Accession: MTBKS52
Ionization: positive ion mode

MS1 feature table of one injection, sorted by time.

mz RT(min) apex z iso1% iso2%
101.074 9.85 8.1e0 - - -
183.084 9.87 5.7e1 - - -
117.932 9.87 8.4e0 - - -
186.965 9.88 7.9e1 - - -
138.992 9.88 1.1e1 - - -
114.015 9.88 7.1e0 - - -
204.953 9.88 5.1e0 - - -
145.944 9.89 1.8e1 - - -
358.812 9.90 8.1e0 - - -
101.063 9.90 7.4e0 - - -
111.980 9.91 3.6e1 - - -
115.965 9.93 3.9e1 - - -
184.985 9.93 3.4e1 - - -
149.947 9.93 8.4e0 - - -
164.003 9.93 6.1e0 - - -
130.969 9.95 8.0e1 - - -
139.993 9.95 5.1e1 - - -
158.005 9.95 9.2e0 - - -
110.520 9.97 9.1e0 - - -
145.917 9.97 9.1e0 - - -
147.923 9.97 4.0e0 - - -
282.912 9.98 1.4e1 - - -
410.814 9.98 9.1e0 - - -
109.021 9.98 5.1e0 - - -
125.966 9.99 8.1e0 - - -
113.965 9.99 9.6e1 - - -
102.086 9.99 1.0e1 - - -
159.971 10.00 2.3e1 - - -
127.962 10.00 5.1e0 - - -
139.985 10.01 4.9e1 - - -
184.989 10.01 4.1e1 - - -
165.982 10.01 2.0e1 - - -
111.521 10.02 2.8e1 - - -
258.886 10.02 2.2e1 - - -
275.901 10.02 7.1e0 - - -
186.962 10.03 8.1e1 - - -
169.977 10.03 2.8e1 - - -
142.956 10.03 6.1e0 - - -
145.944 10.04 1.8e1 - - -
111.982 10.04 3.2e1 - - -
172.982 10.05 1.3e1 - - -
155.975 10.05 8.1e0 - - -
437.189 10.06 4.3e1 - - -
258.893 10.06 2.2e1 - - -
119.093 10.06 1.3e1 - - -
140.964 10.08 1.0e1 - - -
144.991 10.08 7.1e0 - - -
186.963 10.09 7.7e1 - - -
241.892 10.09 4.9e1 - - -
256.910 10.09 1.2e1 - - -
100.509 10.10 3.7e1 - - -
154.990 10.10 3.6e1 - - -
128.952 10.10 8.1e1 - - -
165.992 10.10 1.4e1 - - -
101.005 10.10 5.1e0 - - -
169.978 10.11 3.4e1 - - -
113.015 10.11 1.9e1 - - -
370.830 10.11 7.1e0 - - -
115.966 10.12 3.1e1 - - -
139.991 10.13 5.6e1 - - -
182.988 10.13 2.8e1 - - -
111.518 10.13 2.7e1 - - -
126.968 10.13 9.1e0 - - -
112.018 10.15 9.7e1 - - -
144.978 10.15 1.0e1 - - -
110.515 10.15 8.1e0 - - -
245.881 10.15 6.1e0 - - -
163.983 10.15 6.1e0 - - -
415.205 10.16 1.2e1 - - -
337.238 10.17 8.5e1 - - -
112.516 10.19 1.8e1 - - -
111.981 10.20 2.7e1 - - -
153.983 10.20 1.4e1 - - -
172.967 10.21 1.9e1 - - -
338.240 10.21 1.7e1 - - -
129.959 10.21 7.1e0 - - -
110.521 10.21 1.2e1 - - -
100.016 10.21 1.2e1 - - -
185.989 10.21 8.1e0 - - -
130.969 10.23 7.7e1 - - -
139.989 10.23 4.9e1 - - -
101.070 10.23 1.1e1 - - -
141.964 10.24 9.4e1 - - -
128.952 10.24 8.3e1 - - -
182.978 10.25 3.3e1 - - -
112.511 10.25 1.7e1 - - -
165.992 10.26 1.8e1 - - -
145.921 10.26 1.0e1 - - -
172.000 10.26 1.8e1 - - -
114.970 10.26 1.3e1 - - -
141.959 10.27 8.7e1 - - -
128.954 10.27 7.9e1 - - -
147.958 10.27 7.5e0 - - -
165.988 10.29 1.8e1 - - -
101.510 10.29 9.1e0 - - -
306.897 10.29 6.1e0 - - -
286.911 10.29 6.1e0 - - -
135.116 10.30 2.8e1 - - -
153.985 10.30 1.5e1 - - -
125.969 10.30 9.5e0 - - -
109.097 10.31 7.1e0 - - -
111.982 10.32 3.0e1 - - -
110.019 10.32 5.3e1 - - -
498.298 10.32 4.4e1 - - -
660.361 10.32 4.0e1 - - -
569.233 10.32 3.0e1 - - -
243.213 10.32 2.3e1 - - -
191.193 10.32 1.3e1 - - -
763.330 10.32 3.0e0 - - -
261.225 10.33 6.0e1 - - -
704.300 10.33 3.0e1 2 57 -
741.276 10.33 1.3e1 - - -
707.379 10.34 8.1e0 - - -
127.967 10.34 6.7e0 - - -
420.347 10.34 5.1e0 - - -
129.060 10.35 5.1e0 - - -
111.520 10.36 3.6e1 - - -
184.992 10.36 3.4e1 - - -
100.009 10.37 9.1e0 - - -
112.955 10.37 2.0e1 - - -
236.944 10.37 6.1e0 - - -
114.016 10.37 5.5e0 - - -
156.980 10.38 2.1e1 - - -
141.001 10.38 2.0e1 - - -
390.330 10.39 3.6e1 - - -
117.959 10.39 1.4e1 - - -
101.067 10.39 1.3e1 - - -
381.265 10.40 8.2e1 - - -
125.966 10.41 1.0e1 - - -
460.291 10.41 5.4e0 - - -
100.509 10.42 4.4e1 - - -
115.966 10.42 3.6e1 - - -
139.030 10.42 7.1e0 - - -
158.018 10.42 5.9e0 - - -
115.962 10.43 2.9e1 - - -
117.934 10.43 6.1e0 - - -
117.945 10.44 1.2e1 - - -
124.952 10.44 7.1e0 - - -
130.970 10.45 7.9e1 - - -
153.992 10.45 1.1e1 - - -
101.507 10.45 1.1e1 - - -
110.518 10.45 1.0e1 - - -
139.990 10.47 5.9e1 - - -
111.978 10.47 3.4e1 - - -
306.892 10.47 7.1e0 - - -
166.000 10.48 1.2e1 - - -
184.984 10.48 4.5e1 - - -
149.963 10.49 8.1e0 - - -
114.073 10.50 6.7e0 - - -
140.992 10.51 3.2e1 - - -
113.014 10.51 2.1e1 - - -
112.958 10.51 1.8e1 - - -
117.962 10.52 1.5e1 - - -
304.298 10.53 3.6e1 - - -
100.953 10.53 5.1e0 - - -
101.069 10.54 1.2e1 - - -
139.985 10.54 4.4e1 - - -
140.997 10.54 2.4e1 - - -
110.520 10.54 1.2e1 - - -
161.971 10.54 5.1e0 - - -
359.244 10.55 7.1e0 - - -
165.978 10.56 1.6e1 - - -
367.177 10.56 1.1e1 - - -
102.032 10.56 8.1e0 - - -
101.004 10.56 6.1e0 - - -
184.989 10.59 5.3e1 - - -
144.988 10.59 1.5e1 - - -
145.968 10.59 1.4e1 - - -
111.981 10.61 3.6e1 - - -
368.148 10.61 1.7e1 - - -
260.887 10.61 7.4e0 - - -
100.013 10.62 1.5e1 - - -
256.901 10.62 1.1e1 - - -
367.146 10.63 3.1e1 - - -
138.997 10.63 1.0e1 - - -
149.942 10.64 6.1e0 - - -
130.969 10.64 6.8e1 - - -
112.514 10.65 2.3e1 - - -
201.032 10.65 4.1e0 - - -
112.955 10.66 1.6e1 - - -
182.982 10.67 3.7e1 - - -
165.985 10.67 1.6e1 - - -
126.978 10.69 4.9e0 - - -
275.181 10.70 1.0e1 - - -
275.870 10.70 8.8e0 - - -
110.515 10.70 5.1e0 - - -
111.520 10.70 3.8e1 - - -
282.911 10.70 1.1e1 - - -
112.519 10.71 2.2e1 - - -
286.635 10.73 7.1e0 - - -
100.951 10.73 3.0e0 - - -
101.964 10.74 5.1e0 - - -
141.962 10.75 9.2e1 - - -
110.019 10.76 6.1e1 - - -
100.507 10.76 3.9e1 - - -
169.980 10.76 2.7e1 - - -
100.019 10.76 7.6e0 - - -
115.967 10.77 4.4e1 - - -
303.890 10.77 2.0e1 - - -
138.980 10.77 1.1e1 - - -
